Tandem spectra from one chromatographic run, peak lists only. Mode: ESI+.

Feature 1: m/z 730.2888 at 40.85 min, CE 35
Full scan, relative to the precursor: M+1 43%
moz = np.array([713.5439,712.3412,699.6286,693.3107,686.5133,632.5604,626.3171,596.3115,584.0124,582.4551,581.7436,580.9446,580.0924,578.0903,571.7426,568.4543,562.2687,558.5337,554.4456,545.3152,537.2973,533.2563,518.9797,499.2656,481.4088,480.4399,463.3333,446.1613,429.2896,399.8455,394.3899,389.4710,365.3029,325.2077,307.3226,297.9815])
int = np.array([0.20,1.00,0.17,0.19,0.34,0.18,0.34,0.21,0.52,0.14,0.34,0.34,0.23,0.15,0.22,0.19,0.28,0.54,0.27,0.14,0.21,0.19,0.28,0.17,0.25,0.19,0.23,0.34,0.26,0.26,0.26,0.28,0.28,0.28,0.16,0.24])

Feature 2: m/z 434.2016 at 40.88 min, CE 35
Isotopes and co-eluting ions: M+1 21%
moz = np.array([425.1995,416.9872,416.3313,415.2502,398.3385,397.2895,373.2152,311.0755,302.1098,295.0999,284.9832,277.0746,271.1845,258.9198,258.1557,254.9832,254.2939,240.9791,236.9727,230.9995,222.8267,219.0084,211.2089,207.0436,201.1352,189.0500,174.8965,171.1042,168.9911,164.8820,162.8664,150.0338,147.0602,144.9388,132.9404,127.0455])
int = np.array([0.04,0.11,0.31,0.20,0.06,0.04,0.03,0.03,0.10,0.90,1.00,0.08,0.05,0.67,0.12,0.63,0.10,0.12,0.07,0.09,0.04,0.18,0.03,0.06,0.25,0.23,0.04,0.09,0.04,0.03,0.06,0.08,0.05,0.06,0.13,0.05])

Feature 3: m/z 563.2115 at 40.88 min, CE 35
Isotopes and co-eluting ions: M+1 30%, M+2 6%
moz = np.array([554.2031,551.5832,545.3639,544.4101,533.2111,527.3214,520.5821,517.1531,502.5129,497.3085,488.5606,481.0494,473.8278,471.3919,434.4908,433.1710,431.6669,431.0005,427.3173,424.4969,416.2344,413.3039,412.3767,400.2663,398.1154,397.1777,383.2855,382.2058,379.9619,378.9336,364.1477,355.1689,325.2029,315.0883,314.0045,200.9824])
int = np.array([0.22,0.04,1.00,0.27,0.05,0.29,0.07,0.13,0.10,0.04,0.06,0.04,0.04,0.04,0.10,0.05,0.10,0.11,0.07,0.04,0.08,0.08,0.05,0.10,0.04,0.04,0.06,0.07,0.04,0.05,0.04,0.30,0.04,0.10,0.04,0.05])

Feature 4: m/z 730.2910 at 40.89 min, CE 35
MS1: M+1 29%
moz = np.array([712.6108,711.8279,707.4713,701.7728,687.5010,682.9486,668.9817,647.4598,638.1235,632.0377,613.4828,602.6381,599.4902,598.7189,597.1795,591.2428,581.3964,575.8207,566.3054,549.4032,519.5020,511.8196,506.0460,499.6620,480.5522,477.2306,469.6541,464.5474,443.2516,418.2642,417.2128,391.3354,338.2067,330.7565,315.0504,216.1315])
int = np.array([1.00,0.25,0.11,0.13,0.29,0.10,0.21,0.14,0.20,0.26,0.15,0.25,0.24,0.25,0.21,0.39,0.22,0.11,0.22,0.60,0.46,0.21,0.12,0.20,0.26,0.22,0.18,0.23,0.30,0.16,0.13,0.15,0.15,0.26,0.47,0.13])

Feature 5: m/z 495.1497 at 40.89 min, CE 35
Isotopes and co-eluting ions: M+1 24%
moz = np.array([485.8321,484.0815,478.3216,477.2568,476.3694,472.8232,466.1305,464.4053,462.4064,459.4052,457.8378,451.2857,450.3107,441.4269,433.1941,432.2423,431.1375,413.9783,409.1659,407.0318,380.4091,372.0684,367.4062,366.2845,361.8636,348.3620,347.3111,345.1518,332.1749,319.2023,247.1960,243.2691,237.1383,229.2058,180.9442,174.9740])
int = np.array([0.14,0.16,0.12,1.00,0.76,0.19,0.14,0.12,0.19,0.13,0.11,0.73,0.25,0.18,0.18,0.22,0.15,0.12,0.12,0.13,0.11,0.12,0.17,0.23,0.37,0.32,0.44,0.17,0.11,0.11,0.59,0.14,0.12,0.13,0.18,0.11])

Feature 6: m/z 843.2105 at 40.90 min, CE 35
moz = np.array([825.1989,824.4346,806.0817,799.4375,781.2038,764.6653,757.5563,756.8645,711.1737,693.4095,681.2479,667.2101,665.4614,637.4644,625.0716,595.1729,549.8059,549.1366,505.2821,463.1689,433.2915,367.0223,301.1750,286.1995,258.3247])
int = np.array([0.04,0.06,0.03,0.08,0.03,0.04,0.09,0.04,0.78,0.03,0.55,0.08,0.04,0.02,0.10,0.06,0.02,0.38,0.06,0.72,0.08,0.02,1.00,0.09,0.03])

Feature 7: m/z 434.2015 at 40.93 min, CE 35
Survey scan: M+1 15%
moz = np.array([425.8299,424.8312,417.1180,416.2689,415.1454,398.2951,397.4711,389.2187,344.1695,316.9368,311.2476,302.1047,295.1178,293.2333,285.0183,277.1276,271.2617,258.9952,258.3204,254.8719,249.2721,240.9495,237.0631,231.2406,219.0101,207.0166,201.0828,189.1137,171.0335,163.0561,155.0856,150.0843,147.0051,144.9063,133.0491,127.0437])
int = np.array([0.04,0.04,0.10,0.35,0.13,0.12,0.04,0.07,0.03,0.04,0.11,0.16,0.84,0.09,1.00,0.06,0.06,0.45,0.34,0.90,0.05,0.14,0.08,0.07,0.28,0.07,0.24,0.30,0.12,0.12,0.03,0.08,0.04,0.05,0.14,0.05])

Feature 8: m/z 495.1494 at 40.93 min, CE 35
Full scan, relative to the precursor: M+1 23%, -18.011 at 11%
moz = np.array([486.5395,485.8056,478.2999,477.2542,476.1865,459.3357,451.0788,450.2388,449.4912,445.6941,439.1429,433.3007,431.0162,430.3443,413.4412,406.9836,370.8170,369.2144,365.2174,347.1227,345.2131,335.2072,315.0545,312.9868,309.1747,302.9985,295.2180,285.0741,276.0620,247.2022,245.1636,229.0536,213.0501,202.9352,162.8459,155.1623])
int = np.array([0.21,0.10,0.06,1.00,0.50,0.09,0.38,0.47,0.21,0.13,0.06,0.06,0.10,0.11,0.06,0.08,0.08,0.08,0.26,0.44,0.07,0.09,0.10,0.10,0.05,0.08,0.14,0.05,0.06,0.43,0.15,0.05,0.06,0.07,0.06,0.06])

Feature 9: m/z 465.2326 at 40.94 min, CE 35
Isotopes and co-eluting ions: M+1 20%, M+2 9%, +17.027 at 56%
moz = np.array([456.8836,455.9323,452.7536,448.2221,447.2913,446.3535,437.9321,435.1638,430.1196,429.1433,420.2960,419.2928,412.0378,405.0017,404.2961,403.2794,402.3072,400.2972,384.3094,383.6702,382.9477,379.2621,378.1745,377.3785,349.3273,348.3925,339.3992,333.2751,321.2531,319.1534,317.0210,309.8042,295.3193,294.2424,286.2345,184.0972])
int = np.array([0.10,0.09,0.07,0.13,1.00,0.89,0.11,0.09,0.11,0.20,0.13,0.38,0.08,0.07,0.08,0.57,0.32,0.07,0.11,0.08,0.08,0.36,0.26,0.19,0.12,0.09,0.09,0.10,0.11,0.11,0.09,0.07,0.08,0.10,0.06,0.07])

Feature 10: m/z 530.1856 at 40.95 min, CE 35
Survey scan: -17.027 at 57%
moz = np.array([521.4700,520.8535,512.4658,511.5129,494.8423,494.0430,477.1364,476.4225,458.9424,448.1835,433.2651,406.3917,401.1890,367.2719,282.2152,247.1499,231.0226,229.0664,174.9270])
int = np.array([0.07,0.02,0.13,0.06,0.55,0.12,0.27,0.08,0.09,0.05,0.09,0.05,0.07,0.04,0.04,1.00,0.02,0.32,0.04])

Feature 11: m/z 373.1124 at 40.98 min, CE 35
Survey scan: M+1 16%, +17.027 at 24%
moz = np.array([364.2814,355.2920,354.2206,345.0762,343.2888,341.0304,337.3403,330.3102,328.7769,327.1498,322.0756,318.7154,313.2635,311.3721,310.1805,309.1842,307.7183,299.1334,295.2648,293.0698,289.1796,286.3461,284.0925,276.2297,263.0677,252.9073,248.0344,241.2278,219.0114,211.0293,210.2489,197.0344,189.1175,180.2232,179.0522,129.9809])
int = np.array([0.06,1.00,0.24,0.09,0.32,0.27,0.04,0.03,0.18,0.14,0.03,0.07,0.03,0.04,0.26,0.38,0.16,0.04,0.04,0.17,0.05,0.08,0.03,0.06,0.03,0.04,0.04,0.05,0.08,0.06,0.05,0.23,0.03,0.03,0.10,0.12])

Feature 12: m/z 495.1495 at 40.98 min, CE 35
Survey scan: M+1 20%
moz = np.array([486.3787,477.3566,476.4562,465.0944,460.5528,459.3728,451.2478,450.1475,449.2798,433.1989,422.2999,413.1442,409.4579,404.2439,403.1265,395.2152,366.2104,365.1385,363.1517,357.2310,352.3190,348.1532,347.3060,335.0721,332.1395,328.1419,319.0494,315.1550,309.1360,298.2130,295.3186,285.1179,255.9843,247.0981,207.1893,182.2160])
int = np.array([0.10,1.00,0.43,0.05,0.06,0.05,0.18,0.25,0.18,0.17,0.05,0.18,0.10,0.06,0.06,0.14,0.20,0.09,0.12,0.06,0.05,0.16,0.44,0.07,0.15,0.05,0.15,0.05,0.08,0.07,0.07,0.06,0.06,0.27,0.05,0.06])

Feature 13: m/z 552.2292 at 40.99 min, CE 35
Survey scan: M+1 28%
moz = np.array([535.1572,534.2445,533.1507,508.4219,507.4001,489.2486,478.1631,470.1973,465.8171,463.8207,447.2910,446.2643,411.2709,410.2250,390.3223,372.3040,364.8848,325.0233,211.1249,178.9776,170.0536,169.1331])
int = np.array([0.03,0.19,0.12,0.10,0.04,0.02,0.02,0.02,0.03,0.03,0.03,0.02,0.06,0.04,0.02,0.04,0.02,0.05,1.00,0.05,0.08,0.02])

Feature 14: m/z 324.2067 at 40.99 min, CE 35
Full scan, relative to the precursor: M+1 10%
moz = np.array([268.1555,212.1340])
int = np.array([1.00,0.04])

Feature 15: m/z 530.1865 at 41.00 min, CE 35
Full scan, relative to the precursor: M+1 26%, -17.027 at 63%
moz = np.array([520.8406,513.2374,512.3544,511.4254,494.7863,493.7632,476.9287,466.0490,458.8622,441.2325,433.1985,407.4123,406.2558,401.2309,383.3284,368.3372,247.1552,229.1755])
int = np.array([0.02,0.03,0.17,0.07,0.42,0.11,0.39,0.02,0.12,0.02,0.09,0.03,0.06,0.04,0.05,0.03,1.00,0.35])

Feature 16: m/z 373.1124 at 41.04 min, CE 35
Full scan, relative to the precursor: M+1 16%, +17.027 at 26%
moz = np.array([364.3281,363.2935,355.2140,348.9909,346.0770,345.3789,343.0250,341.1941,340.2234,337.2962,329.3333,327.3263,326.3936,325.3598,316.8066,315.2742,313.1688,311.3335,310.3297,309.2519,304.3160,300.8285,286.3284,285.1846,249.1100,242.0763,221.0547,219.2043,211.2139,205.7873,199.1181,197.0352,192.9821,190.9435,180.1327,179.1535])
int = np.array([0.13,0.05,1.00,0.03,0.03,0.03,0.29,0.07,0.05,0.08,0.05,0.14,0.07,0.04,0.03,0.03,0.05,0.03,0.20,0.18,0.03,0.07,0.06,0.07,0.04,0.04,0.03,0.06,0.06,0.03,0.03,0.79,0.03,0.04,0.06,0.25])

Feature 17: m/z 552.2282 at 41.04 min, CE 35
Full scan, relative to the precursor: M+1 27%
moz = np.array([534.3132,533.2935,508.3210,372.9245,372.1046,324.9130,211.0807,179.0895,170.0397])
int = np.array([0.07,0.07,0.04,0.02,0.02,0.03,1.00,0.05,0.10])

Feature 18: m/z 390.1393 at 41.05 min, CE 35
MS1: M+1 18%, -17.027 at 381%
moz = np.array([372.8889,372.2780,371.4362,355.0360,197.0871])
int = np.array([1.00,0.16,0.06,0.27,0.12])

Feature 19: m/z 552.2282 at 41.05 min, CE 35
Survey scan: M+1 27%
moz = np.array([535.3126,534.3510,528.9098,523.3197,517.1587,509.4730,506.2598,505.1871,488.3356,471.6576,459.4670,429.4158,424.3378,411.3576,405.3015,364.1883,338.8945,326.1818,325.1750,301.1656,269.1719,212.0622,211.0412,207.1915,193.1236,179.9952,179.1007,171.0819,170.0396])
int = np.array([0.10,0.12,0.02,0.03,0.05,0.06,0.02,0.03,0.03,0.03,0.02,0.03,0.05,0.02,0.02,0.02,0.03,0.02,0.05,0.10,0.04,0.39,1.00,0.02,0.03,0.03,0.09,0.04,0.13])

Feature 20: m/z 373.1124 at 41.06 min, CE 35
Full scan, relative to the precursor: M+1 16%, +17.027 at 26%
moz = np.array([364.9109,358.3925,357.1377,356.1866,355.1290,340.8484,338.2460,337.2825,330.0084,328.2898,323.8080,322.1033,314.2318,312.3369,311.3284,310.0980,308.1549,300.2301,296.3493,289.1207,284.0304,276.1577,275.1098,272.3356,267.1536,252.1135,233.0956,232.1346,218.9076,216.0547,183.7750,179.1196,168.9856,137.9767,136.1688,125.9114])
int = np.array([0.15,0.03,0.20,1.00,0.13,0.11,0.15,0.04,0.08,0.19,0.07,0.14,0.04,0.21,0.07,0.10,0.15,0.04,0.07,0.04,0.08,0.05,0.04,0.11,0.03,0.04,0.04,0.04,0.04,0.03,0.05,0.07,0.04,0.04,0.04,0.04])

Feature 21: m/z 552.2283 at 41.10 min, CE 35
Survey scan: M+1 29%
moz = np.array([534.3493,533.6955,325.0552,211.1083,179.0448,170.0639])
int = np.array([0.03,0.02,0.03,1.00,0.05,0.11])

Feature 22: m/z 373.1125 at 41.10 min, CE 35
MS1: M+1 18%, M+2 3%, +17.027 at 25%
moz = np.array([364.2338,363.3971,355.2404,345.1734,343.0044,337.2685,327.1395,312.2654,310.3602,307.3372,298.2803,285.1971,267.2708,211.0920,197.1189,179.0777,161.1523])
int = np.array([0.03,0.04,1.00,0.02,0.05,0.06,0.04,0.04,0.04,0.02,0.03,0.03,0.02,0.06,0.68,0.22,0.03])

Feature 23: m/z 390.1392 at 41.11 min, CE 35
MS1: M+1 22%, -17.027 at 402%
moz = np.array([372.8838,372.2409,371.3919,355.1498,211.0638,197.0613])
int = np.array([1.00,0.18,0.05,0.27,0.02,0.15])

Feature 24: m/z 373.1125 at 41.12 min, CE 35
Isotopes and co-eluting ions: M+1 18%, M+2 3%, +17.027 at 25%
moz = np.array([357.1516,356.1871,355.3636,339.1454,338.3719,330.2591,328.1648,327.2014,318.2278,316.2793,314.0613,309.1640,308.2117,302.1349,298.7996,297.1182,295.2195,294.3232,293.1633,287.3539,285.8417,277.8924,273.2961,271.9828,268.2142,267.1859,251.0209,211.0193,209.0133,204.2170,203.2372,197.9893,191.9818,188.0872,185.0472,181.9328])
int = np.array([0.30,1.00,0.38,0.07,0.05,0.05,0.23,0.07,0.09,0.05,0.14,0.04,0.35,0.11,0.03,0.03,0.03,0.03,0.08,0.11,0.16,0.04,0.05,0.21,0.06,0.04,0.03,0.07,0.07,0.05,0.04,0.11,0.05,0.05,0.04,0.04])

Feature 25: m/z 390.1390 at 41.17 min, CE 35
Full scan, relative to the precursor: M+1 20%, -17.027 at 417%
moz = np.array([372.9398,372.2584,371.2220,355.1076,197.1169])
int = np.array([1.00,0.18,0.03,0.25,0.17])

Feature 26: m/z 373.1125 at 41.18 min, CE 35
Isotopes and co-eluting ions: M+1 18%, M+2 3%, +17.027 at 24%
moz = np.array([364.9564,359.3536,357.3024,356.2549,355.2174,343.0804,341.9154,341.2442,339.2986,337.3440,329.1493,328.3058,327.0650,315.3041,314.2717,313.3124,312.2507,308.0895,302.3324,301.1442,296.0789,292.3147,286.1460,285.1270,282.3178,271.9408,270.9998,251.1313,218.9430,200.8931,198.0801,197.1986,196.2368,189.9826,166.0196,151.0726])
int = np.array([0.09,0.05,0.23,1.00,0.44,0.17,0.04,0.06,0.04,0.10,0.07,0.35,0.04,0.04,0.07,0.12,0.35,0.42,0.06,0.05,0.04,0.13,0.17,0.04,0.07,0.12,0.05,0.08,0.06,0.04,0.06,0.06,0.11,0.05,0.04,0.04])

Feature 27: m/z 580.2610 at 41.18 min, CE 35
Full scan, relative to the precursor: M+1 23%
moz = np.array([562.3476,561.2419,418.2374,417.2535,211.1086,179.0685,170.0664])
int = np.array([0.05,0.04,0.08,0.03,1.00,0.10,0.14])

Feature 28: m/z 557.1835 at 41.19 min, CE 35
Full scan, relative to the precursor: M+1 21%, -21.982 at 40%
moz = np.array([395.2443])
int = np.array([1.00])

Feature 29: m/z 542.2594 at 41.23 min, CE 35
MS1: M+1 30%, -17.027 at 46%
moz = np.array([533.3561,532.2289,524.4147,523.3361,522.0233,514.4631,513.6613,507.2997,506.5754,496.3751,494.3439,478.2372,468.7924,462.7836,461.7468,460.5605,450.6817,449.2830,444.4191,427.3517,411.4056,395.0205,389.3511,380.3472,379.2098,362.6773,361.3251,348.2858,345.1014,343.1887,338.0736,327.3150,301.1885,295.0466,279.2605,199.1892])
int = np.array([0.09,0.04,0.45,0.13,0.04,0.04,0.06,0.04,0.07,0.06,0.04,0.04,0.10,0.03,0.04,0.03,0.02,0.03,0.06,0.03,0.16,0.07,0.03,0.24,0.04,1.00,0.08,0.02,0.86,0.03,0.04,0.96,0.05,0.08,0.02,0.02])

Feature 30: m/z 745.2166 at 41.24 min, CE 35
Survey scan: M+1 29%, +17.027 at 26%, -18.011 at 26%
moz = np.array([736.1547,727.5561,726.8510,726.1651,709.3681,699.6185,697.2587,666.5615,656.6061,622.6771,621.2203,617.6003,616.6069,615.4631,613.4112,611.4213,597.8661,596.1874,595.1867,583.3814,582.6245,572.1188,570.4418,569.5096,564.5447,544.0708,521.1654,501.4132,497.4648,434.2838,426.9862,414.1513,343.3151,294.0923,293.3619,213.1427])
int = np.array([0.19,0.64,0.28,0.40,0.36,0.35,0.22,0.35,0.20,0.55,0.19,1.00,0.22,0.47,0.79,0.25,0.33,0.82,0.31,0.91,0.28,0.29,0.34,0.39,0.32,0.23,0.19,0.26,0.19,0.49,0.43,0.30,0.64,0.69,0.70,0.59])

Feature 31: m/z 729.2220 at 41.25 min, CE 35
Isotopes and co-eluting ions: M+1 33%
moz = np.array([711.7393,711.1152,710.2604,695.4051,692.5684,685.1850,682.4326,679.9102,639.2560,638.1801,620.5225,605.0785,597.2654,596.2758,595.5464,577.6366,567.2570,566.2194,564.8329,552.7753,548.3329,532.2578,507.1636,435.4587,434.0951,433.2275,429.1966,427.4067,402.9672,397.4047,358.3079,349.3434,273.2177,272.1677,271.1007,266.2089])
int = np.array([0.19,0.40,0.22,0.06,0.05,0.05,0.05,0.09,0.23,0.06,0.21,0.07,0.08,0.16,0.18,0.06,0.58,0.67,0.05,0.04,0.09,0.05,0.07,0.18,0.24,0.09,0.07,0.13,0.12,0.06,0.04,0.06,0.25,0.57,1.00,0.05])

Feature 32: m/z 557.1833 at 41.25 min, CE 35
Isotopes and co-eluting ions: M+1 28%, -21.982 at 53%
moz = np.array([539.2281,395.2271])
int = np.array([0.02,1.00])

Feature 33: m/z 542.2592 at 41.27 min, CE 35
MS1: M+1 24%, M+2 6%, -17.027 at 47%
moz = np.array([525.0987,524.2930,523.2624,515.3649,511.0871,509.0576,506.3984,505.5070,498.4549,497.7255,496.2210,489.2219,480.5661,468.4789,467.0213,427.4509,410.7734,380.2214,379.0587,366.2322,363.1860,360.3691,345.0516,335.3512,333.6630,327.2720,319.2966,295.1469,294.1520,266.3111,176.9852])
int = np.array([0.09,0.32,0.12,0.02,0.04,0.03,0.03,0.03,0.07,0.03,0.04,0.03,0.04,0.02,0.03,0.03,0.03,0.12,0.04,0.04,0.16,0.02,1.00,0.05,0.02,0.66,0.02,0.07,0.06,0.04,0.03])

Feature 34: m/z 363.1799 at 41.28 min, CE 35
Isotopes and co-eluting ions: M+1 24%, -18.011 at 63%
moz = np.array([354.1826,353.3235,348.2474,345.3277,335.1563,334.2134,333.3013,327.2852,326.2110,319.1539,318.1564,312.7211,310.2321,307.3417,305.1912,303.1003,301.2642,299.8497,299.1065,297.8178,290.1976,289.1893,279.0942,273.0340,263.1514,258.7544,234.2895,233.1877,200.9132,189.1447,184.0090,177.1917,175.0210,174.1232,143.0258,130.0836])
int = np.array([0.35,0.12,0.07,1.00,0.11,0.07,0.11,0.14,0.06,0.05,0.26,0.04,0.08,0.07,0.09,0.16,0.13,0.08,0.14,0.07,0.07,0.05,0.04,0.10,0.09,0.10,0.06,0.05,0.07,0.05,0.05,0.07,0.04,0.10,0.03,0.21])

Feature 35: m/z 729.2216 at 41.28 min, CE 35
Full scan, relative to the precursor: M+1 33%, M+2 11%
moz = np.array([722.0303,719.5706,711.6917,710.5076,694.9921,689.2153,685.4732,657.4674,641.4393,618.3622,613.5877,597.1450,582.3936,566.2960,565.3555,563.6687,527.5568,521.2311,516.4535,458.9102,438.1212,435.2526,434.0662,432.7067,429.2118,418.3204,416.4299,405.2491,403.1940,399.2516,315.0696,304.2448,272.9287,272.0712,271.1597,269.2738])
int = np.array([0.09,0.26,0.78,0.28,1.00,0.14,0.15,0.55,0.14,0.09,0.09,0.26,0.19,0.25,0.58,0.10,0.12,0.10,0.21,0.15,0.15,0.45,0.17,0.10,0.10,0.09,0.19,0.09,0.13,0.17,0.19,0.12,0.20,0.51,0.37,0.12])

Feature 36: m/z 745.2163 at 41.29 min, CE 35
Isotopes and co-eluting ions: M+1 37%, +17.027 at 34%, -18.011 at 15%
moz = np.array([736.5375,727.4633,726.6945,722.6578,705.4286,690.3820,685.3812,663.5619,645.0320,642.4605,637.4089,634.2450,611.1472,602.4976,600.6236,598.6127,591.5729,553.4117,551.1243,517.0881,482.1108,477.4849,444.7087,436.2622,431.2336,427.0690,409.3562,321.1942,314.8875,303.1374,302.2068,298.7744,295.1949,266.3063,242.8582])
int = np.array([0.25,1.00,0.38,0.20,0.23,0.40,0.09,0.44,0.25,0.17,0.56,0.04,0.17,0.09,0.07,0.08,0.34,0.08,0.07,0.12,0.04,0.07,0.10,0.50,0.22,0.15,0.14,0.19,0.13,0.07,0.11,0.13,0.26,0.18,0.21])

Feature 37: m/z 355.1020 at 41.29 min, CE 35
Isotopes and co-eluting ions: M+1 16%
moz = np.array([337.1764,319.2423,263.1346,221.1144,215.0565,201.0925,197.0562,187.1268,179.0159,122.9463,105.0286])
int = np.array([1.00,0.11,0.09,0.15,0.05,0.04,0.24,0.02,0.50,0.03,0.06])

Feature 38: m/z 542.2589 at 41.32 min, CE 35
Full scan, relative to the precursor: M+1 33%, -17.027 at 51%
moz = np.array([533.1511,530.9067,525.2125,524.4160,523.5826,507.2934,506.2206,499.2629,498.3556,480.7505,478.8904,477.4808,461.1659,440.8844,434.3034,420.3055,419.3288,413.3927,408.9845,402.2651,401.2244,380.1066,379.3931,377.3596,363.0678,362.3398,345.1482,332.4043,327.2343,313.1417,295.2413,280.1685,279.2865,252.1799,217.0182])
int = np.array([0.06,0.02,0.03,0.41,0.16,0.03,0.05,0.02,0.07,0.04,0.03,0.06,0.05,0.02,0.03,0.02,0.04,0.06,0.03,0.03,0.03,0.05,0.03,0.03,0.43,0.44,1.00,0.02,0.98,0.02,0.05,0.02,0.03,0.02,0.03])

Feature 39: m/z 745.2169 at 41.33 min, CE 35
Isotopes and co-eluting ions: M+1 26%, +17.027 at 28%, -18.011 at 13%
moz = np.array([728.3339,727.4420,726.6514,723.3443,717.8453,712.6649,711.0132,708.6296,705.4968,691.0389,688.4543,683.2322,669.8227,654.6290,642.4517,615.3964,613.5920,611.4482,610.3458,597.4023,596.5671,588.2386,583.7246,582.5845,577.5410,569.3164,565.5478,551.5480,544.4311,541.5406,515.5015,503.2767,481.3381,439.4705,303.0126,285.1968])
int = np.array([0.47,1.00,0.24,0.21,0.17,0.39,0.15,0.19,0.61,0.33,0.49,0.13,0.08,0.39,0.33,0.14,0.40,0.17,0.50,0.14,0.09,0.14,0.09,0.34,0.17,0.16,0.48,0.24,0.12,0.28,0.22,0.09,0.14,0.18,0.12,0.38])

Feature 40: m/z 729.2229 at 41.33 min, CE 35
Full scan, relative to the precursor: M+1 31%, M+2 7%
moz = np.array([717.5311,712.3569,711.3823,710.4582,694.9426,688.9885,688.3467,685.5314,656.3900,647.5509,642.5598,619.4479,596.9926,595.1994,568.4116,567.2148,566.1561,552.4148,551.3720,544.4052,543.2807,524.7311,501.3182,484.3254,461.8951,456.9817,435.2338,429.0295,419.3221,417.2773,413.2667,405.2397,315.3311,272.2114,271.2363,210.9063])
int = np.array([0.31,0.20,1.00,0.76,0.79,0.20,0.27,0.56,0.24,0.14,0.14,0.20,0.32,0.26,0.19,0.81,0.17,0.14,0.15,0.35,0.24,0.25,0.30,0.16,0.23,0.26,0.44,0.16,0.14,0.23,0.20,0.24,0.22,0.85,0.82,0.14])

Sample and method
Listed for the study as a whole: Petroselinum crispum, blank sample
Mass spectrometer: LTQ-FT (Thermo Fisher Scientific)
Sample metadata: organism: Petroselinum crispum; treatment: cultivation shelf grown, 34S labeled; tissue: root; cultivar: Paramount
Title: LC-MS analysis of parsley
Repository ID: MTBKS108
